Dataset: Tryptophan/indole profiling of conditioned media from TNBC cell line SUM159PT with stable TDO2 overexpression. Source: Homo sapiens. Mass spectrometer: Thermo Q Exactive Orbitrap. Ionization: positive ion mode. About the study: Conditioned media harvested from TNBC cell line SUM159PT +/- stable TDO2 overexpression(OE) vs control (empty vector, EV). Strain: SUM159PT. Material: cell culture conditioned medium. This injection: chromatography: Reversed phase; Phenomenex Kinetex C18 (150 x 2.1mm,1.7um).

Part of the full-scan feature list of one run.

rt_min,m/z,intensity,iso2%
0.60,669.370,3.1e5,-
0.60,245.048,3.0e5,-
0.60,628.940,3.0e5,-
0.60,635.377,2.9e5,-
0.60,805.346,2.9e5,-
0.60,812.830,2.4e5,-
0.60,698.929,2.3e5,-
0.60,922.799,2.2e5,-
0.60,599.000,2.1e5,-
0.60,85.648,2.0e5,-
0.60,839.339,1.9e5,-
0.60,766.916,1.8e5,-
0.60,664.934,1.6e5,-
0.60,258.899,1.5e5,-
0.60,306.976,1.3e5,-
0.60,607.964,1.1e5,-
0.61,135.003,5.8e5,-
0.61,826.968,5.4e5,-
0.61,322.886,4.6e5,-
0.61,255.978,4.0e5,-
0.61,436.879,3.9e5,-
0.61,254.899,3.8e5,-
0.61,894.956,3.5e5,-
0.61,504.866,2.9e5,-
0.61,697.848,2.8e5,-
0.61,235.056,2.6e5,-
0.61,160.968,2.3e5,-
0.61,199.991,2.0e5,-
0.61,263.013,1.9e5,-
0.61,269.993,4.9e5,-
0.61,327.015,4.7e5,-
0.61,435.018,4.1e5,-
0.61,368.892,3.6e5,-
0.61,381.079,3.5e5,-
0.61,105.042,3.3e5,-
0.61,120.003,2.9e5,-
0.61,259.028,2.0e5,-
0.61,547.150,1.8e5,-
0.61,181.073,1.4e5,-
0.62,164.029,4.8e5,-
0.62,367.031,4.7e5,-
0.62,433.092,4.5e5,-
0.62,368.871,4.5e5,-
0.62,324.096,4.2e5,-
0.62,245.063,3.7e5,-
0.62,345.029,3.6e5,-
0.62,186.912,3.3e5,-
0.62,546.987,2.9e5,-
0.62,361.009,2.8e5,-
0.62,339.027,2.6e5,-
0.62,233.000,2.4e5,-
0.62,65.271,2.3e5,-
0.62,301.141,1.9e5,-
0.62,293.023,1.2e5,-
0.62,150.932,6.0e5,-
0.62,468.971,5.9e5,-
0.62,602.949,5.1e5,-
0.62,536.958,5.1e5,-
0.62,213.075,4.7e5,-
0.62,180.074,3.8e5,-
0.62,479.163,3.1e5,-
0.62,244.870,2.5e5,-
0.62,290.875,2.5e5,-
0.62,348.079,2.3e5,-
0.62,198.098,1.7e5,-
0.62,279.038,1.6e5,-
0.62,113.107,1.4e5,-
0.63,268.846,6.2e5,-
0.63,210.888,5.5e5,-
0.63,222.868,5.1e5,-
0.63,335.000,2.5e5,-
0.63,221.024,1.9e5,-
0.63,121.974,1.7e5,-
0.63,330.995,1.7e5,-
0.63,336.996,1.4e5,-
0.63,358.999,1.3e5,-
0.63,157.133,9.3e4,-
0.63,514.903,6.0e5,-
0.63,384.763,5.1e5,-
0.63,158.092,4.4e5,-
0.63,402.980,3.7e5,-
0.63,601.108,3.6e5,-
0.63,380.769,3.5e5,-
0.63,659.067,2.7e5,-
0.63,255.059,2.4e5,-
0.63,634.815,2.4e5,-
0.63,315.015,2.2e5,-
0.63,160.034,2.1e5,-
0.63,661.063,2.0e5,-
0.63,521.091,1.9e5,-
0.63,630.820,1.8e5,-
0.63,603.105,1.4e5,-
0.63,581.124,1.1e5,-
0.64,240.104,5.9e5,-
0.64,728.751,5.8e5,-
0.64,554.874,5.5e5,-
0.64,434.690,5.5e5,-
0.64,403.028,5.4e5,-
0.64,260.815,5.3e5,-
0.64,576.856,5.3e5,-
0.64,214.006,5.1e5,-
0.64,435.199,5.0e5,-
0.64,272.794,5.0e5,-
0.64,572.862,5.0e5,-
0.64,490.652,4.9e5,-
0.64,177.025,4.8e5,-
0.64,550.880,4.8e5,-
0.64,318.773,4.7e5,-
0.64,460.939,4.7e5,-
0.64,376.731,4.6e5,-
0.64,492.921,4.5e5,-
0.64,313.017,4.5e5,-
0.64,170.092,4.4e5,-
0.64,134.045,4.4e5,-
0.64,155.043,4.2e5,-
0.64,518.898,4.1e5,-
0.64,428.699,4.1e5,-
0.64,270.797,4.1e5,-
0.64,380.998,4.1e5,-
0.64,142.900,3.9e5,-
0.64,84.044,3.9e5,-
0.64,488.654,3.9e5,-
0.64,668.794,3.9e5,-
0.64,460.986,3.7e5,-
0.64,496.916,3.6e5,-
0.64,438.957,3.4e5,-
0.64,726.753,3.4e5,-
0.64,280.847,3.4e5,-
0.64,357.002,3.2e5,-
0.64,632.818,2.9e5,-
0.64,414.960,2.9e5,-
0.64,579.126,2.8e5,-
0.64,388.711,2.8e5,-
0.64,151.048,2.6e5,-
0.64,492.648,2.6e5,-
0.64,180.904,2.6e5,-
0.64,212.839,2.4e5,-
0.64,248.999,2.4e5,-
0.64,282.844,2.3e5,-
0.64,557.144,2.3e5,-
0.64,214.836,2.2e5,-
0.64,330.753,2.2e5,-
0.64,372.973,2.2e5,-
0.64,518.945,2.2e5,-
0.64,451.120,2.2e5,-
0.64,416.957,2.2e5,-
0.64,474.916,2.1e5,-
0.64,637.085,2.1e5,-
0.64,338.806,2.0e5,-
0.64,337.171,2.0e5,-
0.64,306.957,2.0e5,-
0.64,472.919,2.0e5,-
0.64,152.032,1.9e5,-
0.64,370.976,1.8e5,-
0.64,340.803,1.8e5,-
0.64,579.050,1.7e5,-
0.64,392.978,1.7e5,-
0.64,189.134,1.6e5,-
0.64,394.976,1.5e5,-
0.64,273.962,1.5e5,-
0.64,429.138,1.4e5,-
0.64,329.923,1.3e5,-
0.64,129.102,1.3e5,-
0.64,474.086,1.1e5,-
0.64,154.880,1.1e5,-
0.64,257.949,1.0e5,-
0.64,496.839,5.2e5,-
0.64,492.845,4.3e5,-
0.64,737.285,4.0e5,-
0.64,241.031,4.0e5,-
0.64,380.922,3.4e5,-
0.64,603.203,3.3e5,-
0.64,102.055,3.1e5,-
0.64,133.061,3.0e5,-
0.64,178.009,1.9e5,-
0.64,615.103,1.3e5,-
0.64,122.071,1.2e5,-
0.64,452.104,1.0e5,-
0.65,271.964,2.8e5,-
0.65,342.205,2.1e5,-
0.65,308.954,1.3e5,-
0.65,298.179,1.0e5,-
0.65,558.988,9.1e4,-
0.66,352.164,5.0e5,-
0.66,481.022,1.7e5,-
0.66,370.175,1.6e5,-
0.66,625.185,1.4e5,-
0.66,616.947,1.3e5,-
0.66,614.950,9.4e4,-
0.66,556.991,8.0e4,-
0.66,263.007,4.6e5,-
0.66,170.042,3.0e5,-
0.66,501.029,1.7e5,-
0.66,372.087,1.0e5,-
0.66,198.085,6.8e4,-
0.66,641.050,5.2e4,-
0.66,522.987,4.7e4,-
0.67,220.634,3.4e5,-
0.67,147.118,3.2e5,-
0.67,441.074,2.7e5,-
0.67,438.928,1.4e5,-
0.67,443.071,9.6e4,-
0.67,311.983,8.3e4,-
0.67,604.206,7.8e4,-
0.67,440.925,7.4e4,-
0.67,106.086,6.5e4,-
0.67,498.883,6.4e4,-
0.67,204.140,6.2e4,-
0.67,187.071,6.0e4,-
0.67,583.091,5.7e4,-
0.67,661.086,4.6e4,-
0.67,440.261,4.1e4,-
0.67,432.170,3.9e4,-
0.67,290.001,3.6e4,-
0.67,380.969,3.9e5,-
0.67,163.060,3.3e5,-
0.67,381.046,2.3e5,-
0.67,485.064,2.0e5,-
0.67,140.068,2.0e5,-
0.67,227.125,1.4e5,-
0.67,200.906,1.3e5,-
0.67,359.064,1.2e5,-
0.67,247.059,1.1e5,-
0.67,320.865,1.0e5,-
0.67,292.156,9.6e4,-
0.67,158.922,7.5e4,-
0.67,561.033,7.0e4,-
0.67,442.970,6.4e4,-
0.67,176.103,6.4e4,-
0.67,159.076,6.2e4,-
0.67,284.888,6.2e4,-
0.67,333.965,6.0e4,-
0.67,309.129,5.9e4,-
0.67,543.022,5.3e4,-
0.67,165.076,5.1e4,-
0.67,235.092,5.1e4,-
0.67,129.054,4.7e4,-
0.68,261.037,4.8e5,-
0.68,85.028,4.6e5,-
0.68,325.112,4.0e5,-
0.68,145.050,3.9e5,-
0.68,127.039,2.8e5,-
0.68,343.123,2.8e5,-
0.68,97.028,1.7e5,-
0.68,183.086,1.6e5,-
0.68,382.966,1.4e5,-
0.68,360.149,1.1e5,-
0.68,121.072,9.6e4,-
0.68,265.023,6.6e4,-
0.68,225.015,6.5e4,-
0.68,124.937,6.0e4,-
0.68,205.081,5.9e4,-
0.68,501.005,5.7e4,-
0.68,279.047,5.3e4,-
0.68,227.063,4.5e4,-
0.68,181.008,4.3e4,-
0.68,91.039,4.3e4,-
0.68,183.974,3.8e4,-
0.68,253.129,3.7e4,-
0.68,420.988,3.5e4,-
0.68,153.091,3.2e4,-
0.68,307.016,3.1e4,-
0.68,138.053,3.2e5,-
0.68,262.906,2.9e5,-
0.68,129.066,1.7e5,-
0.68,159.051,1.5e5,-
0.68,198.097,1.1e5,-
0.68,100.988,9.0e4,-
0.68,204.086,8.1e4,-
0.68,219.047,7.1e4,-
0.68,154.059,6.1e4,-
0.68,181.033,5.8e4,-
0.68,180.086,4.7e4,-
0.68,69.034,3.4e4,-
0.68,182.048,3.4e4,-
0.68,133.074,3.4e4,-
0.68,300.992,3.3e4,-
0.69,160.097,9.3e4,-
0.69,519.101,8.3e4,-
0.69,310.113,6.9e4,-
0.69,229.129,5.5e4,-
0.69,541.083,5.1e4,-
0.69,382.865,4.9e4,-
0.69,276.118,4.4e4,-
0.69,196.961,3.7e4,-
0.69,449.077,3.4e4,-
0.69,153.055,3.3e4,-
0.70,214.051,9.7e4,-
0.70,427.094,9.6e4,-
0.70,84.057,4.7e4,-
0.70,332.095,4.1e4,-
0.70,191.102,2.3e4,-
0.70,240.924,6.2e4,-
0.70,217.104,3.9e4,-
0.70,162.076,3.7e4,-
0.70,217.082,3.4e4,-
0.70,79.042,3.2e4,-
0.70,223.034,3.1e4,-
0.70,167.107,2.6e4,-
0.70,199.180,2.0e4,-
0.71,339.038,6.2e5,-
0.71,361.019,1.9e5,-
0.71,148.133,1.5e5,-
0.71,120.966,1.0e5,-
0.71,84.056,1.0e5,-
0.71,415.032,9.1e4,-
0.71,437.014,7.8e4,-
0.71,219.097,7.2e4,-
0.71,138.055,6.2e4,-
0.71,139.050,6.1e4,-
0.71,201.087,5.6e4,-
0.71,118.082,5.4e4,-
0.71,231.133,5.0e4,-
0.71,178.071,4.5e4,-
0.71,162.050,4.5e4,-
0.71,241.079,4.3e4,-
0.71,121.053,4.1e4,-
0.71,201.052,3.9e4,-
0.71,98.060,3.9e4,-
0.71,418.977,3.8e4,-
0.71,271.089,2.9e4,-
0.71,143.070,2.8e4,-
0.71,480.978,2.6e4,-
0.71,274.091,2.4e4,-
0.71,164.136,2.3e4,-
0.71,103.131,1.9e4,-
0.71,113.071,1.2e5,-
0.71,274.187,7.5e4,-
0.71,381.985,5.5e4,-
0.71,134.027,3.9e4,-
0.71,458.996,3.4e4,-
0.71,182.947,2.6e4,-
0.71,69.070,2.4e4,-
0.72,74.060,4.9e5,-
0.72,74.096,2.9e5,-
0.72,141.066,2.1e5,-
0.72,142.086,1.3e5,-
0.72,367.991,8.1e4,-
0.72,69.045,5.9e4,-
0.72,389.972,4.4e4,-
0.72,347.012,3.2e4,-
0.72,125.071,2.8e4,-
0.72,356.164,2.4e4,-
0.72,157.122,2.4e4,-
0.72,269.283,2.0e4,-
0.73,102.128,2.9e5,-
0.73,192.159,2.9e5,-
0.73,171.076,2.6e5,-
0.73,159.063,2.5e5,-
0.73,261.996,1.1e5,-
0.73,119.070,9.1e4,-
0.73,158.118,8.6e4,-
0.73,249.108,7.5e4,-
0.73,194.096,4.1e4,-
0.73,145.134,3.7e4,-
0.73,194.117,3.4e4,-
0.73,109.101,3.3e4,-
0.73,164.921,3.1e4,-
0.73,180.950,2.9e4,-
0.73,182.033,2.8e4,-
0.73,403.967,2.4e4,-
0.73,125.096,2.3e4,-
0.73,275.027,2.2e4,-
0.73,190.848,2.2e4,-
0.73,143.107,2.2e4,-
0.73,157.086,2.1e4,-
0.73,255.145,4.3e5,-
0.73,137.081,2.0e5,-
0.73,284.163,1.5e5,-
0.73,228.097,7.2e4,-
0.73,127.075,4.8e4,-
0.73,145.108,4.4e4,-
0.73,197.090,4.1e4,-
0.73,170.117,3.7e4,-
0.73,277.127,3.0e4,-
0.73,100.087,2.3e4,-
0.73,181.122,2.0e4,-
0.73,139.924,1.9e4,-
0.73,235.169,1.8e4,-
0.73,79.021,1.8e4,-
0.73,177.061,1.7e4,-
0.73,111.080,1.7e4,-
0.74,242.077,1.2e5,-
0.74,280.006,7.8e4,-
0.74,303.022,6.3e4,-
0.74,218.125,6.2e4,-
0.74,252.011,5.4e4,-
0.74,283.977,2.2e4,-
0.74,103.095,2.0e4,-
0.74,123.117,1.4e4,-
0.75,175.108,1.8e5,-
0.75,277.103,6.9e4,-
0.75,246.090,5.5e4,-
0.75,119.081,4.1e4,-
0.75,299.084,2.8e4,-
0.75,128.107,2.3e4,-
0.75,180.964,1.9e4,-
0.75,173.916,4.2e4,-
0.75,128.118,2.3e4,-
0.76,272.171,7.7e4,-
